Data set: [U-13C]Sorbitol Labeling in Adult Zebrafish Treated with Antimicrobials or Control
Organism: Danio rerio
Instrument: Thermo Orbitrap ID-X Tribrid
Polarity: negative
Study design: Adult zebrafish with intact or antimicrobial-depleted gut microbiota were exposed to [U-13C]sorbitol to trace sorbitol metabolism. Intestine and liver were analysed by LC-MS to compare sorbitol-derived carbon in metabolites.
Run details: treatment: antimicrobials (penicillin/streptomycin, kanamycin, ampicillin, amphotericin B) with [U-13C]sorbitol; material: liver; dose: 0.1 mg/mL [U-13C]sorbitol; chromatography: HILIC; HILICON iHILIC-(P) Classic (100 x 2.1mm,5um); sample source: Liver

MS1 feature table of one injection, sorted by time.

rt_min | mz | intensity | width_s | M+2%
13.71 | 246.981 | 3.1e3 | 9 | -
13.71 | 382.927 | 2.6e3 | 9 | -
13.71 | 116.973 | 2.4e3 | 14 | -
13.72 | 174.999 | 4.1e3 | 11 | -
13.72 | 279.945 | 3.7e3 | 7 | -
13.72 | 141.048 | 3.6e3 | 5 | -
13.72 | 142.023 | 3.0e3 | 4 | -
13.72 | 141.035 | 3.0e3 | 5 | -
13.72 | 127.016 | 2.5e3 | 4 | -
13.72 | 143.991 | 2.4e3 | 8 | -
13.73 | 162.984 | 7.3e3 | 4 | -
13.73 | 127.898 | 2.5e3 | 10 | -
13.73 | 174.951 | 1.4e4 | 5 | -
13.73 | 140.987 | 3.2e3 | 8 | -
13.73 | 141.002 | 2.4e3 | 5 | -
13.76 | 89.025 | 3.7e4 | 3 | -
13.76 | 141.013 | 1.5e4 | 4 | -
13.76 | 130.088 | 2.9e3 | 5 | -
13.77 | 174.953 | 2.8e4 | 5 | -
13.77 | 114.937 | 5.0e3 | 5 | -
13.78 | 83.026 | 2.9e3 | 3 | -
13.80 | 94.981 | 5.6e3 | 5 | -
13.80 | 127.002 | 3.6e3 | 4 | -
13.81 | 294.918 | 3.2e3 | 5 | -
13.82 | 141.022 | 7.9e3 | 10 | -
13.83 | 196.945 | 6.5e3 | 12 | -
13.83 | 196.945 | 5.5e3 | 7 | -
13.84 | 141.021 | 3.5e4 | 10 | -
13.84 | 350.933 | 3.3e3 | 4 | -
13.84 | 293.179 | 2.7e3 | 8 | -
13.84 | 73.030 | 2.5e3 | 7 | -
13.85 | 96.961 | 3.8e3 | 8 | -
13.85 | 143.022 | 2.4e3 | 10 | -
13.86 | 157.125 | 2.3e3 | 12 | -
13.87 | 120.038 | 4.0e3 | 5 | -
13.87 | 171.103 | 2.6e3 | 5 | -
13.88 | 202.027 | 2.6e3 | 14 | -
13.89 | 141.021 | 2.0e4 | 10 | -
13.90 | 141.013 | 8.5e3 | 4 | -
13.90 | 174.937 | 3.4e3 | 2 | -
13.91 | 154.966 | 4.6e3 | 16 | -
13.94 | 278.944 | 8.1e3 | 8 | -
13.94 | 272.927 | 4.1e3 | 9 | -
13.94 | 173.425 | 2.8e3 | 9 | -
13.95 | 118.993 | 4.6e3 | 7 | -
13.96 | 125.900 | 3.1e4 | 2 | -
13.96 | 174.952 | 2.8e4 | 3 | -
13.96 | 101.025 | 5.4e3 | 6 | -
13.96 | 166.975 | 2.8e3 | 9 | -
13.96 | 128.036 | 2.5e3 | 12 | -
13.99 | 255.235 | 7.1e3 | 5 | -
14.01 | 202.079 | 2.1e4 | 3 | -
14.01 | 94.981 | 1.5e4 | 12 | -
14.01 | 83.025 | 9.5e3 | 5 | -
14.01 | 293.178 | 3.8e3 | 8 | -
14.01 | 174.882 | 2.7e3 | 12 | -
14.01 | 109.040 | 2.5e3 | 12 | -
14.02 | 96.970 | 1.6e4 | 2 | -
14.04 | 125.900 | 4.5e4 | 8 | -
14.04 | 283.266 | 3.3e3 | 6 | -
14.05 | 256.949 | 8.3e3 | 10 | -
14.05 | 243.012 | 4.0e3 | 12 | -
14.06 | 174.952 | 3.7e4 | 9 | -
14.06 | 141.014 | 6.6e3 | 6 | -
14.06 | 116.072 | 4.7e3 | 12 | -
14.06 | 87.009 | 3.3e3 | 10 | -
14.06 | 121.030 | 2.6e3 | 4 | -
14.07 | 141.013 | 5.7e3 | 2 | -
14.10 | 103.041 | 7.1e3 | 5 | -
14.11 | 141.020 | 1.6e4 | 21 | -
14.11 | 78.959 | 7.5e3 | 5 | -
14.11 | 156.950 | 6.9e3 | 19 | -
14.11 | 115.041 | 2.7e3 | 5 | -
14.12 | 78.959 | 5.2e4 | 4 | -
14.12 | 88.004 | 3.3e3 | 19 | -
14.13 | 134.866 | 3.8e3 | 28 | -
14.13 | 174.914 | 3.3e3 | 4 | -
14.14 | 99.007 | 7.1e3 | 4 | -
14.14 | 278.944 | 4.7e3 | 5 | -
14.15 | 120.038 | 8.2e3 | 5 | -
14.16 | 174.952 | 3.3e4 | 8 | -
14.16 | 147.030 | 2.5e3 | 5 | -
14.17 | 125.900 | 3.4e4 | 11 | -
14.17 | 526.885 | 1.3e4 | 183 | -
14.18 | 78.959 | 5.3e4 | 16 | -
14.18 | 135.045 | 2.4e3 | 40 | -
14.19 | 120.038 | 8.2e3 | 10 | -
14.19 | 117.020 | 3.4e3 | 12 | -
14.19 | 101.061 | 2.6e3 | 14 | -
14.20 | 112.999 | 6.9e3 | 35 | -
14.20 | 88.004 | 2.6e3 | 6 | -
14.22 | 141.013 | 4.3e3 | 5 | -
14.23 | 75.009 | 4.8e3 | 5 | -
14.23 | 180.030 | 4.3e3 | 31 | -
14.23 | 127.898 | 4.2e3 | 8 | -
14.24 | 156.950 | 4.6e3 | 19 | -
14.24 | 174.990 | 2.9e3 | 5 | -
14.25 | 142.020 | 2.4e4 | 21 | -
14.25 | 174.967 | 4.8e3 | 3 | -
14.26 | 442.018 | 5.4e3 | 8 | -
14.26 | 174.942 | 4.4e3 | 4 | -
14.26 | 174.974 | 3.5e3 | 10 | -
14.27 | 283.266 | 3.2e3 | 9 | -
14.28 | 174.969 | 3.5e3 | 5 | -
14.28 | 88.041 | 2.9e3 | 10 | -
14.29 | 174.952 | 2.6e4 | 5 | -
14.29 | 110.025 | 2.4e3 | 35 | -
14.30 | 256.949 | 5.0e3 | 4 | -
14.30 | 156.942 | 2.6e3 | 8 | -
14.31 | 156.950 | 5.3e3 | 16 | -
14.32 | 174.961 | 4.2e4 | 26 | -
14.32 | 132.869 | 2.6e3 | 6 | -
14.33 | 114.936 | 2.3e4 | 32 | -
14.33 | 180.030 | 4.4e3 | 4 | -
14.33 | 278.944 | 3.5e3 | 7 | -
14.34 | 125.900 | 3.9e4 | 13 | -
14.34 | 141.013 | 4.4e3 | 4 | -
14.34 | 129.056 | 2.8e3 | 6 | -
14.35 | 173.423 | 3.1e3 | 29 | -
14.35 | 174.937 | 2.4e3 | 8 | -
14.38 | 99.007 | 6.3e3 | 3 | -
14.39 | 121.032 | 3.5e3 | 4 | -
14.40 | 111.009 | 2.6e3 | 13 | -
14.42 | 124.041 | 3.4e3 | 4 | -
14.43 | 96.970 | 2.7e4 | 98 | -
14.43 | 78.959 | 7.0e3 | 3 | -
14.43 | 117.020 | 4.3e3 | 7 | -
14.43 | 174.999 | 2.4e3 | 18 | -
14.44 | 78.959 | 4.4e4 | 4 | -
14.44 | 192.023 | 3.5e3 | 11 | -
14.45 | 116.072 | 3.7e3 | 5 | -
14.45 | 174.980 | 2.6e3 | 6 | -
14.46 | 141.014 | 4.4e3 | 5 | -
14.46 | 96.960 | 3.6e3 | 5 | -
14.46 | 111.009 | 3.3e3 | 10 | -
14.47 | 174.992 | 2.5e3 | 4 | -
14.48 | 120.038 | 1.0e4 | 10 | -
14.49 | 112.052 | 5.7e3 | 9 | -
14.49 | 82.041 | 3.0e3 | 7 | -
14.49 | 131.036 | 2.4e3 | 2 | -
14.51 | 73.030 | 2.1e4 | 35 | -
14.51 | 96.960 | 3.9e3 | 13 | -
14.52 | 131.082 | 4.7e3 | 13 | -
14.52 | 88.041 | 2.7e3 | 11 | -
14.53 | 256.949 | 3.6e3 | 2 | -
14.53 | 151.043 | 3.1e3 | 28 | -
14.53 | 156.942 | 2.8e3 | 5 | -
14.54 | 78.959 | 4.8e4 | 7 | -
14.55 | 174.964 | 8.5e3 | 3 | -
14.55 | 116.935 | 5.0e3 | 5 | -
14.56 | 141.013 | 4.2e3 | 4 | -
14.56 | 115.041 | 3.2e3 | 11 | -
14.57 | 174.984 | 2.4e3 | 21 | -
14.58 | 78.959 | 4.7e4 | 2 | -
14.59 | 482.962 | 4.3e3 | 10 | -
14.60 | 129.056 | 2.6e3 | 5 | -
14.60 | 156.942 | 2.5e3 | 9 | -
14.61 | 78.959 | 4.9e4 | 2 | -
14.61 | 101.024 | 1.0e4 | 40 | -
14.62 | 125.900 | 4.5e4 | 4 | -
14.62 | 114.936 | 2.8e4 | 16 | -
14.62 | 116.072 | 5.2e3 | 5 | -
14.63 | 174.969 | 4.6e3 | 4 | -
14.63 | 174.883 | 2.6e3 | 22 | -
14.64 | 78.959 | 4.5e4 | 6 | -
14.64 | 118.993 | 1.3e4 | 18 | -
14.64 | 174.970 | 3.1e3 | 5 | -
14.65 | 94.981 | 2.3e4 | 5 | -
14.67 | 128.036 | 2.7e3 | 13 | -
14.68 | 256.949 | 4.2e3 | 8 | -
14.68 | 174.947 | 4.1e3 | 5 | -
14.68 | 88.004 | 2.7e3 | 6 | -
14.69 | 87.009 | 4.6e3 | 4 | -
14.69 | 75.009 | 4.4e3 | 3 | -
14.69 | 102.056 | 2.6e3 | 19 | -
14.70 | 243.012 | 4.4e3 | 35 | -
14.70 | 121.031 | 4.2e3 | 10 | -
14.70 | 174.971 | 3.1e3 | 7 | -
14.71 | 117.020 | 3.2e3 | 3 | -
14.71 | 173.424 | 3.0e3 | 11 | -
14.73 | 78.959 | 3.8e4 | 4 | -
14.73 | 76.970 | 2.7e3 | 5 | -
14.74 | 142.020 | 2.2e4 | 13 | -
14.74 | 109.040 | 3.5e3 | 15 | -
14.75 | 248.975 | 2.7e3 | 11 | -
14.76 | 68.996 | 4.0e4 | 48 | -
14.77 | 127.898 | 2.4e3 | 4 | -
14.78 | 78.959 | 3.9e4 | 4 | -
14.80 | 174.960 | 4.3e4 | 21 | -
14.80 | 156.948 | 5.0e3 | 11 | -
14.80 | 111.021 | 2.5e3 | 6 | -
14.80 | 143.022 | 2.4e3 | 4 | -
14.82 | 156.942 | 3.3e3 | 5 | -
14.83 | 115.041 | 3.1e3 | 9 | -
14.84 | 116.934 | 9.0e3 | 70 | -
14.85 | 156.949 | 5.1e3 | 10 | -
14.85 | 174.991 | 2.7e3 | 30 | -
14.86 | 101.025 | 4.3e3 | 7 | -
14.87 | 175.031 | 2.4e3 | 8 | -
14.88 | 272.926 | 4.2e3 | 11 | -
14.88 | 147.030 | 4.0e3 | 7 | -
14.88 | 157.124 | 3.8e3 | 16 | -
14.88 | 78.959 | 3.6e3 | 3 | -
14.88 | 174.992 | 2.5e3 | 8 | -
14.90 | 116.935 | 3.5e3 | 5 | -
14.93 | 98.025 | 2.4e3 | 11 | -
14.94 | 78.959 | 4.3e4 | 11 | -
14.94 | 120.038 | 1.4e4 | 5 | -
14.96 | 125.900 | 2.6e4 | 4 | -
14.97 | 117.020 | 4.6e3 | 4 | -
14.97 | 99.007 | 4.3e3 | 3 | -
14.97 | 88.041 | 3.4e3 | 7 | -
14.98 | 125.900 | 3.8e4 | 2 | -
15.01 | 78.959 | 3.7e4 | 11 | -
15.02 | 101.025 | 4.2e3 | 4 | -
15.03 | 141.012 | 3.2e3 | 7 | -
15.04 | 174.984 | 2.4e3 | 7 | -
15.05 | 142.020 | 2.2e4 | 255 | -
15.05 | 83.026 | 6.4e3 | 6 | -
15.06 | 174.965 | 8.6e3 | 5 | -
15.07 | 88.988 | 2.4e3 | 5 | -
15.08 | 103.040 | 2.0e4 | 4 | -
15.08 | 112.052 | 5.2e3 | 10 | -
15.08 | 129.056 | 4.1e3 | 7 | -
15.08 | 174.968 | 3.2e3 | 36 | -
15.10 | 125.900 | 3.7e4 | 4 | -
15.10 | 174.951 | 1.4e4 | 2 | -
15.12 | 174.961 | 3.0e4 | 85 | -
15.12 | 120.038 | 1.5e4 | 4 | -
15.12 | 156.949 | 4.2e3 | 21 | -
15.12 | 283.266 | 3.0e3 | 4 | -
15.13 | 88.041 | 3.6e3 | 4 | -
15.13 | 173.423 | 3.1e3 | 30 | -
15.15 | 173.104 | 1.5e4 | 16 | -
15.15 | 120.038 | 1.4e4 | 5 | -
15.15 | 99.007 | 6.6e3 | 8 | -
15.15 | 143.036 | 3.1e3 | 5 | -
15.15 | 151.043 | 3.1e3 | 40 | -
15.17 | 191.021 | 2.4e3 | 9 | -
15.18 | 121.031 | 4.4e3 | 19 | -
15.19 | 174.959 | 4.3e4 | 21 | -
15.19 | 191.019 | 5.6e3 | 11 | -
15.19 | 570.849 | 5.2e3 | 214 | -
15.19 | 156.949 | 5.2e3 | 39 | -
15.19 | 131.036 | 2.5e3 | 3 | -
15.20 | 112.052 | 9.9e3 | 59 | -
15.21 | 174.966 | 5.8e3 | 5 | -
15.22 | 101.025 | 4.1e3 | 2 | -
15.22 | 141.013 | 3.4e3 | 10 | -
15.23 | 78.959 | 3.5e4 | 4 | -
15.23 | 201.027 | 5.3e3 | 6 | -
15.23 | 174.969 | 3.3e3 | 10 | -
15.23 | 88.041 | 2.9e3 | 2 | -
15.24 | 125.900 | 4.1e4 | 5 | -
15.26 | 78.959 | 3.3e4 | 4 | -
15.26 | 174.952 | 1.9e4 | 7 | -
15.29 | 176.935 | 5.9e3 | 26 | -
15.29 | 88.004 | 4.0e3 | 6 | -
15.29 | 174.943 | 3.0e3 | 5 | -
15.30 | 78.959 | 3.6e4 | 3 | -
15.31 | 129.056 | 3.6e3 | 6 | -
15.33 | 256.949 | 3.9e3 | 8 | -
15.33 | 141.014 | 3.2e3 | 14 | -
15.33 | 156.942 | 2.4e3 | 5 | -
15.35 | 75.009 | 4.3e3 | 11 | -
15.36 | 99.007 | 4.7e3 | 4 | -
15.38 | 125.900 | 4.2e4 | 16 | -
15.38 | 243.011 | 3.8e3 | 8 | -
15.38 | 272.926 | 3.3e3 | 5 | -
15.39 | 248.975 | 3.5e3 | 16 | -
15.41 | 119.032 | 3.1e3 | 3 | -
15.41 | 135.045 | 2.4e3 | 4 | -
15.42 | 121.031 | 4.6e3 | 7 | -
15.42 | 156.942 | 2.6e3 | 6 | -
15.43 | 174.952 | 2.2e4 | 4 | -
15.43 | 141.014 | 5.0e3 | 10 | -
15.44 | 78.959 | 3.9e4 | 13 | -
15.44 | 112.052 | 3.7e3 | 7 | -
15.44 | 124.041 | 2.8e3 | 5 | -
15.46 | 174.964 | 9.3e3 | 8 | -
15.46 | 116.935 | 6.0e3 | 3 | -
15.46 | 101.025 | 5.3e3 | 4 | -
15.46 | 143.036 | 3.5e3 | 10 | -
15.47 | 147.030 | 2.7e3 | 3 | -
15.49 | 119.032 | 2.6e3 | 4 | -
15.49 | 92.025 | 2.5e3 | 9 | -
15.49 | 106.041 | 2.3e3 | 6 | -
15.50 | 174.952 | 1.7e4 | 7 | -
15.50 | 173.423 | 3.1e3 | 14 | -
15.50 | 256.904 | 2.6e3 | 7 | -
15.51 | 121.031 | 5.5e3 | 7 | -
15.51 | 177.040 | 2.4e3 | 68 | -
15.54 | 88.040 | 6.8e3 | 8 | -
15.55 | 174.960 | 3.6e4 | 44 | -
15.55 | 156.950 | 4.5e3 | 33 | -
15.55 | 147.030 | 4.0e3 | 20 | -
15.55 | 115.041 | 3.3e3 | 8 | -
15.55 | 111.020 | 2.8e3 | 17 | -
15.56 | 78.959 | 3.3e4 | 8 | -
15.56 | 125.900 | 3.2e4 | 4 | -
15.56 | 112.988 | 8.9e3 | 8 | -
15.56 | 256.902 | 5.7e3 | 47 | -
15.59 | 174.965 | 5.7e3 | 8 | -
15.60 | 121.031 | 5.0e3 | 12 | -
15.60 | 243.011 | 3.5e3 | 7 | -
15.61 | 120.038 | 1.6e4 | 15 | -
15.62 | 87.009 | 3.7e3 | 3 | -
15.63 | 156.942 | 2.6e3 | 5 | -
15.64 | 78.959 | 2.9e4 | 3 | -
15.64 | 174.991 | 3.0e3 | 18 | -
15.64 | 130.060 | 2.4e3 | 9 | -
15.65 | 112.988 | 4.8e3 | 4 | -
15.65 | 126.031 | 3.4e3 | 8 | -
15.66 | 103.040 | 2.6e4 | 36 | -
15.66 | 248.975 | 2.6e3 | 5 | -
15.66 | 109.041 | 2.4e3 | 7 | -
15.69 | 201.027 | 6.5e3 | 4 | -
15.70 | 256.904 | 3.1e3 | 7 | -
15.71 | 99.007 | 2.7e3 | 2 | -
15.72 | 78.959 | 3.4e4 | 10 | -
15.75 | 135.045 | 3.2e3 | 30 | -
15.76 | 174.951 | 1.2e4 | 4 | -
15.76 | 256.949 | 3.1e3 | 6 | -
15.77 | 125.900 | 4.1e4 | 6 | -
15.77 | 272.926 | 3.2e3 | 4 | -
15.78 | 121.031 | 4.9e3 | 12 | -
15.78 | 151.043 | 3.4e3 | 62 | -
15.78 | 99.020 | 3.1e3 | 13 | -
15.78 | 157.050 | 2.7e3 | 8 | -
15.79 | 174.971 | 2.4e3 | 7 | -
15.82 | 111.020 | 3.3e3 | 11 | -
15.86 | 113.024 | 2.7e3 | 14 | -
15.87 | 174.952 | 1.5e4 | 6 | -
15.87 | 120.038 | 1.5e4 | 5 | -
15.87 | 135.030 | 2.5e3 | 17 | -
15.88 | 579.027 | 9.1e3 | 10 | -
15.88 | 131.036 | 2.6e3 | 7 | -
15.89 | 88.004 | 3.7e3 | 6 | -
15.90 | 82.041 | 3.3e3 | 4 | -
15.90 | 101.061 | 3.1e3 | 8 | -
15.91 | 118.993 | 1.7e4 | 37 | -
15.91 | 99.020 | 3.0e3 | 4 | -
15.93 | 121.031 | 5.9e3 | 7 | -
15.93 | 272.926 | 3.3e3 | 5 | -
15.93 | 294.915 | 2.3e3 | 10 | -
15.94 | 112.999 | 1.0e4 | 13 | -
15.94 | 156.950 | 3.8e3 | 18 | -
15.94 | 99.007 | 3.5e3 | 3 | -
15.94 | 88.041 | 2.5e3 | 4 | -
15.95 | 78.959 | 3.5e4 | 10 | -
15.95 | 124.041 | 2.4e3 | 7 | -
15.96 | 68.996 | 5.1e4 | 3 | -
15.96 | 174.968 | 2.9e3 | 16 | -
15.96 | 87.004 | 2.4e3 | 11 | -
15.97 | 120.038 | 1.7e4 | 2 | -
15.97 | 147.030 | 2.6e3 | 8 | -
15.98 | 125.900 | 4.4e4 | 13 | -
15.99 | 173.423 | 3.2e3 | 24 | -
16.00 | 78.959 | 2.8e4 | 6 | -
16.00 | 141.013 | 2.9e3 | 4 | -
16.02 | 82.041 | 3.1e3 | 6 | -
16.03 | 68.996 | 4.8e4 | 33 | -
16.03 | 96.970 | 2.7e4 | 27 | -
16.03 | 115.041 | 3.9e3 | 8 | -
16.04 | 156.951 | 2.6e3 | 10 | -
16.06 | 113.000 | 6.4e3 | 4 | -
16.07 | 174.951 | 1.4e4 | 4 | -
16.07 | 201.027 | 4.5e3 | 3 | -
16.08 | 121.031 | 5.4e3 | 11 | -
16.08 | 75.009 | 5.0e3 | 6 | -
16.09 | 88.041 | 3.5e3 | 11 | -
16.11 | 248.975 | 3.8e3 | 4 | -
16.11 | 174.993 | 2.7e3 | 6 | -
16.11 | 130.060 | 2.5e3 | 25 | -
16.12 | 173.424 | 2.9e3 | 11 | -
16.13 | 78.959 | 3.1e4 | 4 | -
16.13 | 120.038 | 1.9e4 | 9 | -
16.13 | 174.984 | 2.6e3 | 8 | -
16.14 | 99.020 | 2.5e3 | 13 | -
16.17 | 141.014 | 3.3e3 | 7 | -
16.18 | 174.952 | 1.6e4 | 3 | -
16.18 | 156.949 | 4.3e3 | 67 | -
16.19 | 112.937 | 3.7e3 | 7 | -
16.19 | 88.004 | 3.5e3 | 10 | -
16.21 | 114.019 | 3.1e3 | 13 | -
16.21 | 174.968 | 2.8e3 | 11 | -
16.22 | 78.959 | 2.9e4 | 4 | -
16.22 | 118.993 | 1.3e4 | 5 | -
16.23 | 120.038 | 1.7e4 | 5 | -
16.23 | 112.937 | 3.4e3 | 4 | -
16.25 | 174.984 | 2.4e3 | 10 | -
16.25 | 256.904 | 2.3e3 | 13 | -
16.27 | 174.952 | 1.3e4 | 4 | -
16.29 | 78.959 | 3.3e4 | 12 | -
16.30 | 174.952 | 1.5e4 | 4 | -
16.31 | 99.008 | 5.5e3 | 2 | -
16.32 | 124.041 | 3.5e3 | 2 | -
16.34 | 78.959 | 2.4e4 | 3 | -
16.34 | 121.031 | 7.1e3 | 22 | -
16.34 | 151.043 | 2.8e3 | 5 | -
